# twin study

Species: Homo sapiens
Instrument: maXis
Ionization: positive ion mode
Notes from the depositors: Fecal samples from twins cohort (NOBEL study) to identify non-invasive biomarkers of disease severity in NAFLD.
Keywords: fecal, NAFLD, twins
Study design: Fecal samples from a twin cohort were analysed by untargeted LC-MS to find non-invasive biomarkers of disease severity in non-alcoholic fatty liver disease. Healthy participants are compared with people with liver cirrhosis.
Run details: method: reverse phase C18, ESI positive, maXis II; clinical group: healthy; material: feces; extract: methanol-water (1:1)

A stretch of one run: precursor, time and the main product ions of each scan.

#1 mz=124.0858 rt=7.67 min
<m_z>124.086 124.052 123.960</m_z>
<ab>100 15 7</ab>

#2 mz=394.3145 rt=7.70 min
<m_z>394.315 170.062 126.039 157.055 161.138 392.254 180.083 98.094 191.111 121.102 200.149 99.025 376.246 130.990 271.169 296.200 139.062 338.261 374.379 392.327 320.237 152.056</m_z>
<ab>100 19 11 9 5 4 4 3 3 3 3 3 3 2 2 2 2 2 2 2 2 2</ab>

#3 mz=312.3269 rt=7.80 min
<m_z>312.325 121.101 97.093 147.126 153.127 149.134 88.072 140.985 163.148 191.164 308.894</m_z>
<ab>100 10 8 8 8 7 7 6 6 6 5</ab>

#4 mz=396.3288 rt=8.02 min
<m_z>396.330 280.300 117.035 281.303 83.085 116.050 95.086 118.040 82.062 394.411 280.260 366.309 194.978 210.138 163.070 379.306 126.040 271.236 349.682 93.068 119.030 249.111</m_z>
<ab>100 24 4 3 2 2 1 1 1 1 1 1 1 1 1 1 1 1 1 1 1 1</ab>

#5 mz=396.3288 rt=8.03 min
<m_z>396.331 280.301 117.037 281.301 280.255 119.079 111.113 89.043 329.341 394.376 95.084 379.373 140.056 101.083 341.331 120.076 279.247 83.075 125.057 132.043 153.124 203.174</m_z>
<ab>100 23 5 3 2 2 2 2 1 1 1 1 1 1 1 1 1 1 1 1 1 1</ab>

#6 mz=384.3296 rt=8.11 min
<m_z>384.329 268.301 117.037 269.300 116.053 270.307 382.309 118.045 349.277 109.098 320.331 366.309 268.227 277.715 266.287 309.257 354.317 367.372 306.323 322.311 338.350 137.131</m_z>
<ab>100 25 7 4 3 3 2 1 1 1 1 1 1 1 1 1 1 1 1 1 1 1</ab>

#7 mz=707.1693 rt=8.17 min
<m_z>707.169 373.099 225.043 372.102 357.069 431.081 299.063 223.064 355.072 356.066 371.103 227.042 447.113 300.059 287.006 301.057 224.061 374.101 285.009 432.084 266.999 209.010</m_z>
<ab>100 18 13 12 10 10 9 9 9 8 8 7 7 6 6 6 5 5 5 5 4 4</ab>

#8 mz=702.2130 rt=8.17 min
<m_z>225.043 299.060 355.070 371.096 285.009 223.062 359.025 356.068 281.050 372.101 207.034 429.087 373.094 209.013 297.077 300.065 415.034 283.033 265.017 226.046 286.008 268.979</m_z>
<ab>100 77 52 49 44 40 39 30 30 24 21 19 19 17 17 17 16 15 15 14 14 14</ab>

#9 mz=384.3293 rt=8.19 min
<m_z>384.328 268.300 117.035 269.301 83.048 366.310 382.323 83.084 112.077 101.081 83.070 97.100 320.338 116.052 349.296 354.310 308.210 102.024 171.067 283.242 99.067 332.340</m_z>
<ab>100 42 12 9 4 3 3 2 2 2 2 2 2 2 2 2 1 1 1 1 1 1</ab>

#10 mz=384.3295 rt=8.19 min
<m_z>384.329 268.300 269.304 117.036 83.049 116.055 366.315 367.312 83.070 354.322 332.332</m_z>
<ab>100 34 7 5 2 1 1 1 1 1 1</ab>

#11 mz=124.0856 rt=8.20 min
<m_z>124.085 83.061 79.052</m_z>
<ab>100 10 6</ab>

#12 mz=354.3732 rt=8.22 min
<m_z>354.374 284.295 86.095 245.152 91.055 309.263 102.032 147.115 95.088 161.130 285.306 197.136 215.185 144.136 313.172 314.316 337.170 325.323 101.062 140.056 335.257 299.178</m_z>
<ab>100 21 9 9 8 7 7 7 6 6 6 6 6 5 5 5 5 5 5 5 4 3</ab>

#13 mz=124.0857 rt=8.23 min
<m_z>124.086 83.060 109.062</m_z>
<ab>100 9 6</ab>

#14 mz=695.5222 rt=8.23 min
<m_z>695.523 337.235 395.253 338.241 693.609 396.261 145.103 355.265 336.211 108.086 129.061 658.517 321.244 691.626 693.461 181.080 446.346 645.644 655.958 147.126 163.145 675.629</m_z>
<ab>100 15 8 4 4 4 2 2 2 2 2 2 2 2 2 2 1 1 1 1 1 1</ab>

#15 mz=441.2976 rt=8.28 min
<m_z>441.299 438.414 282.100 407.380 117.064 123.078 235.106 255.208 151.043 197.062 122.037 315.140 439.399 405.245 181.099 113.095 424.395</m_z>
<ab>100 12 8 8 8 8 7 7 7 7 6 6 6 6 5 4 4</ab>

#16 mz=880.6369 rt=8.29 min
<m_z>556.532 538.520 557.531 539.523 284.296 558.537 266.280 520.516 272.255 254.285 267.285 254.256 553.433 285.296</m_z>
<ab>100 45 30 16 15 9 9 6 6 6 3 3 3 3</ab>

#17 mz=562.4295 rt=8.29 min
<m_z>562.426 95.085 188.138 560.480 559.475 159.099 159.119 259.220 133.066 544.471 158.100 283.060 244.220 79.052 167.085 291.297 560.380 434.246 497.458 123.115 187.151 280.198</m_z>
<ab>100 12 11 10 10 9 8 6 6 6 5 5 5 5 5 5 5 5 5 4 4 4</ab>

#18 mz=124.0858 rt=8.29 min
<m_z>124.087 83.056</m_z>
<ab>100 14</ab>

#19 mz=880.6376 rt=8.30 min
<m_z>556.531 557.532 538.519 539.523 284.294 266.282 558.540 540.516 520.503 254.286 254.247 285.297 521.517 381.323 267.295</m_z>
<ab>100 37 29 15 13 10 7 4 4 3 3 2 2 2 2</ab>

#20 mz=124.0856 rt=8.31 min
<m_z>124.086 84.043</m_z>
<ab>100 5</ab>

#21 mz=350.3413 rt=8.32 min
<m_z>350.345 132.088 138.093 293.173 151.093 291.116 294.285 140.097 151.082</m_z>
<ab>100 9 8 6 6 6 5 4 4</ab>

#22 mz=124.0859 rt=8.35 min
<m_z>124.086 83.057 78.006</m_z>
<ab>100 10 5</ab>

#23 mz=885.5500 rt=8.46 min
<m_z>547.233 607.255 885.554 548.238 474.206 606.247 579.262 608.258 475.211 473.197 446.206 447.215 519.238 591.265 491.204 417.202 609.271 417.167 419.220 403.185 549.240 461.197</m_z>
<ab>100 87 54 35 26 24 24 22 20 18 16 15 15 13 12 12 11 10 10 10 9 8</ab>

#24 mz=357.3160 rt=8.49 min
<m_z>357.315 121.066 109.100 195.142 147.081 145.103 147.063 91.050 107.050 191.176 160.091 133.064 241.174 329.056 79.059 179.107 355.162 122.063 355.299 204.184</m_z>
<ab>100 13 8 8 8 7 7 7 7 6 6 6 6 6 6 6 6 4 4 4</ab>

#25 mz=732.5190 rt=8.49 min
<m_z>732.518 452.270 109.101 454.301 311.126 425.324 123.089 81.070 195.098 251.175 295.119 453.272 122.094 124.082 718.513 729.592 139.105 201.122 278.219 392.289 406.180 357.285</m_z>
<ab>100 10 5 4 4 4 4 3 3 3 3 3 3 3 3 3 3 3 3 3 3 2</ab>

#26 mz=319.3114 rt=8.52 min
<m_z>319.311 123.092 122.081 124.094 149.110 136.099 108.070 185.125 137.108 170.001 213.016 236.083 276.256 125.161</m_z>
<ab>100 40 12 12 8 7 6 6 6 5 4 4 4 4</ab>

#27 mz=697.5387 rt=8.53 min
<m_z>697.541 414.301 323.255 415.310 133.102 149.130 109.103 189.165 321.257 137.097 693.598 201.163 123.040 181.124 398.308 135.116 655.157 76.043 266.286 312.298 694.652 357.304</m_z>
<ab>100 21 9 9 7 6 5 5 5 5 5 5 4 4 4 4 4 4 4 4 4 4</ab>

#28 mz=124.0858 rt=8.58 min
<m_z>124.086 107.059 83.058</m_z>
<ab>100 8 6</ab>

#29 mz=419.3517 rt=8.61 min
<m_z>419.353 153.054 125.058 154.058 141.057 417.376 167.068</m_z>
<ab>100 65 7 7 3 2 2</ab>

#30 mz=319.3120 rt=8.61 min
<m_z>319.311 123.092 109.073 91.052 134.079 300.138 135.091 137.108 195.123 276.255 217.070 290.276</m_z>
<ab>100 15 11 8 6 5 4 4 4 4 4 4</ab>

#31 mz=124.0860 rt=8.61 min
<m_z>124.086 83.059</m_z>
<ab>100 2</ab>

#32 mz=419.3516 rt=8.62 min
<m_z>419.354 153.054 417.315 152.080 236.142 111.041 154.055 370.304 151.076 415.254 101.069 294.274 320.306 99.041 137.058 141.052 149.080 213.165 295.279 109.097 150.068 320.098</m_z>
<ab>100 33 4 2 1 1 1 1 1 1 1 1 1 1 1 1 1 1 1 1 1 1</ab>

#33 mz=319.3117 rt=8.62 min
<m_z>319.313 109.075 121.074 135.092 317.130 123.088 164.083 96.071 108.088 122.080 110.071 137.103 281.166 108.053 123.063 281.105 302.285 109.059 209.100 205.175 138.105 84.949</m_z>
<ab>100 13 8 8 5 5 5 5 5 5 4 4 4 4 4 4 4 3 3 3 3 3</ab>

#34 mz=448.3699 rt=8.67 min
<m_z>448.371 238.133 239.134 169.087 149.107 116.067 122.087 331.312 404.370 176.140 403.196 150.124 368.331 219.087 252.163 139.085 175.121 228.068 119.053 135.093 163.116 179.109</m_z>
<ab>100 29 12 10 9 7 7 7 6 5 5 5 5 4 4 4 4 4 4 4 4 4</ab>

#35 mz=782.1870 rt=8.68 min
<m_z>782.185 225.042 299.062 301.059 223.068 371.098 357.063 373.095 285.006 287.007 300.057 283.041 355.074 359.030 224.059 372.105 361.016 211.006 227.036 282.054 268.993 286.026</m_z>
<ab>100 47 38 32 32 32 29 28 27 25 23 19 18 18 17 16 16 15 15 14 14 13</ab>

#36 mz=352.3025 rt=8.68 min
<m_z>352.301 266.289 183.090 87.027 183.118 109.098 241.153 284.146</m_z>
<ab>100 17 10 9 9 9 7 5</ab>

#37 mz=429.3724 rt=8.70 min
<m_z>429.373 165.091 205.122 163.111 177.090 219.137 191.107 166.097 175.111 275.199 289.215 303.231 149.094 179.106 411.364 427.363 317.246 261.184 233.154 135.081 201.128 85.101</m_z>
<ab>100 57 8 8 7 5 5 5 4 4 4 4 4 4 3 3 2 2 2 2 2 2</ab>

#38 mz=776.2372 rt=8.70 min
<m_z>225.042 371.101 355.069 299.063 359.029 429.083 167.051 223.064 445.110 300.068 266.996 286.007 356.063 372.108 373.098 342.017 285.010 207.032 301.055 360.032 224.071 430.081</m_z>
<ab>100 77 66 60 53 37 36 33 31 30 28 28 20 20 19 18 17 17 15 14 14 14</ab>

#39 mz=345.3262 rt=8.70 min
<m_z>345.326 121.076 109.076 135.092 108.069 125.072 304.296 163.137 247.222 262.174 80.020 164.134 261.222 328.298 136.102 233.190 302.271 343.306 317.295 149.105 258.192</m_z>
<ab>100 14 11 10 7 5 4 4 4 3 3 3 3 3 3 3 3 3 2 2 2</ab>

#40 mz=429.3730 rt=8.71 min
<m_z>429.374 165.091 163.111 177.091 205.121 191.105 219.137 166.095 149.095 373.307 175.110 135.079 275.198 303.234 85.100 401.345 95.086 411.362 261.183 151.074 122.072 247.171</m_z>
<ab>100 97 13 13 12 10 9 8 7 5 5 4 4 4 3 3 3 3 3 3 3 3</ab>

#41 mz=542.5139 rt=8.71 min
<m_z>524.505 542.516 270.279 252.268 525.510 506.497 109.100 240.268 256.264 95.084 288.286 81.068 97.098 226.253 238.253 526.505 241.269 253.262 257.268 489.478 239.257 314.279</m_z>
<ab>100 56 31 23 22 19 10 8 8 7 7 7 6 6 5 4 4 4 4 3 3 3</ab>

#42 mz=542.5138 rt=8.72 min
<m_z>524.504 542.515 525.508 270.279 506.493 507.497 256.263 526.508 252.268 238.254 288.290 254.247 271.284</m_z>
<ab>100 59 31 18 15 6 6 6 6 4 4 2 2</ab>

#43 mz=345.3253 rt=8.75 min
<m_z>345.324 109.076 150.115 121.070 148.115 264.733 163.109 191.154 151.117 190.092 337.728 123.041 87.978 233.156 262.231 317.209 136.095 342.289 277.256 341.270 192.165 195.075</m_z>
<ab>100 5 4 3 2 2 2 2 2 2 2 2 1 1 1 1 1 1 1 1 1 1</ab>

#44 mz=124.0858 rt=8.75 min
<m_z>124.086 107.066</m_z>
<ab>100 14</ab>

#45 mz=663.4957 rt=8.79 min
<m_z>663.494 421.264 264.268 576.453 334.231 81.068 660.519 558.408 134.075 421.305 289.151 404.248 435.272 577.484 628.612 265.272 490.393 95.088 267.248 294.165 578.461 144.090</m_z>
<ab>100 13 12 12 8 7 6 6 5 5 5 5 5 5 4 4 4 4 4 4 4 4</ab>

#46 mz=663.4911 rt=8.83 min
<m_z>663.493 576.458 421.268 334.235 422.267 577.466 128.028 264.273 628.604 403.254 335.241 661.519 645.480 129.041 281.253 176.143 262.197 352.245 172.109 391.263 558.443 296.253</m_z>
<ab>100 22 20 13 8 7 6 5 5 3 3 3 3 2 2 2 2 2 2 2 2 2</ab>

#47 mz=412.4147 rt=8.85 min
<m_z>412.410 296.328 297.336 410.324 116.051 296.216 394.404 174.100 82.065 175.113 409.386 165.160 187.038 81.071 204.165 350.338 114.037 219.128 95.083 97.102 137.051 138.137</m_z>
<ab>100 23 19 16 15 15 15 14 12 12 12 11 11 10 10 10 9 9 9 9 8 8</ab>

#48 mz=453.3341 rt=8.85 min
<m_z>187.036 453.334 205.048 188.039</m_z>
<ab>100 91 7 7</ab>

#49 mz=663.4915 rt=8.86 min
<m_z>663.493 576.463 421.267 334.231 128.031 577.464 645.474 422.265 403.257 335.239 264.269 530.450 661.466 646.477 660.499 660.545 277.190 661.555 559.463 82.019 207.180 392.258</m_z>
<ab>100 12 12 8 5 5 4 4 3 3 3 2 2 2 2 2 2 2 2 1 1 1</ab>

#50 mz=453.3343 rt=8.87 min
<m_z>187.036 453.334 188.039 205.046</m_z>
<ab>100 95 9 5</ab>

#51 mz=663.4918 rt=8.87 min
<m_z>663.493 576.464 421.260 422.270 660.538 264.269 334.236 128.030 577.464 660.479 403.257 577.436 661.585 167.051 416.327 660.422 335.238 278.027 127.073 131.072 405.303 645.491</m_z>
<ab>100 18 15 11 8 8 7 6 5 4 4 4 3 3 3 3 3 3 3 3 3 3</ab>

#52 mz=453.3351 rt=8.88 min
<m_z>187.037 453.334 205.047 188.041</m_z>
<ab>100 86 8 6</ab>

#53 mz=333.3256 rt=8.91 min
<m_z>333.325 123.088 212.151 99.121 136.083 162.913 233.197 151.122 167.064 233.019 124.089 264.099 331.307 220.184</m_z>
<ab>100 14 12 11 9 9 9 9 9 9 8 7 6 6</ab>

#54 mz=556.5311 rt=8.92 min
<m_z>538.521 556.532 539.523 270.280 520.511 542.495 252.267 288.290 262.255 540.525 521.513 268.266 240.272 286.276 536.509 271.280 264.270 553.428 543.495 312.290</m_z>
<ab>100 73 37 26 20 14 11 10 7 6 6 5 4 4 3 3 3 2 2 2</ab>

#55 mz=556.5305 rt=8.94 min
<m_z>538.521 556.532 539.525 270.280 520.508 252.269 288.288 540.524 268.265 521.515 286.274 271.285 240.268 95.084</m_z>
<ab>100 59 30 25 16 11 6 6 5 4 4 4 4 2</ab>

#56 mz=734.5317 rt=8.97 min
<m_z>734.534 697.482 140.076 438.335 452.290 303.128 341.229 125.080 313.281 327.277 275.158 437.203 502.468 658.494 139.075 570.525 80.057 453.299 465.215 440.333 688.469 124.039</m_z>
<ab>100 19 15 14 14 14 14 11 11 11 11 11 10 10 9 9 9 9 8 8 8 7</ab>

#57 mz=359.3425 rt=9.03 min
<m_z>359.345 123.090 135.093 122.082 149.107 137.102 136.102 122.056 165.075 122.151 97.063 262.238 344.210 344.286 164.149 191.191 275.249 317.297 124.093 164.126 303.283 344.314</m_z>
<ab>100 31 14 11 6 4 3 3 3 2 2 2 2 2 2 2 2 2 2 2 2 2</ab>

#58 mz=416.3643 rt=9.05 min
<m_z>151.074 416.365 177.093 191.107 150.064 135.081 123.078 122.069 152.078 205.121 163.070 81.069 145.103 414.298 95.084 165.091 163.148 414.369 162.063 136.083 202.134 105.070</m_z>
<ab>100 81 20 18 14 9 7 6 6 5 5 5 5 5 5 4 4 4 4 3 3 3</ab>

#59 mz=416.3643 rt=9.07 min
<m_z>151.076 416.365 164.084 150.064 152.077 177.086 123.080 191.110 219.136 414.387 122.073 188.153 189.125 108.042 82.068 113.061 176.084 182.101 79.054 125.130 161.063 193.148</m_z>
<ab>100 73 11 10 10 9 7 7 6 5 5 5 5 4 4 4 4 4 3 3 3 3</ab>

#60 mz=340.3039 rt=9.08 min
<m_z>340.305 338.287 87.027 167.108 84.089 252.271 284.092 323.268 167.090 238.251 240.275 221.019</m_z>
<ab>100 34 32 16 14 14 13 10 10 8 8 6</ab>
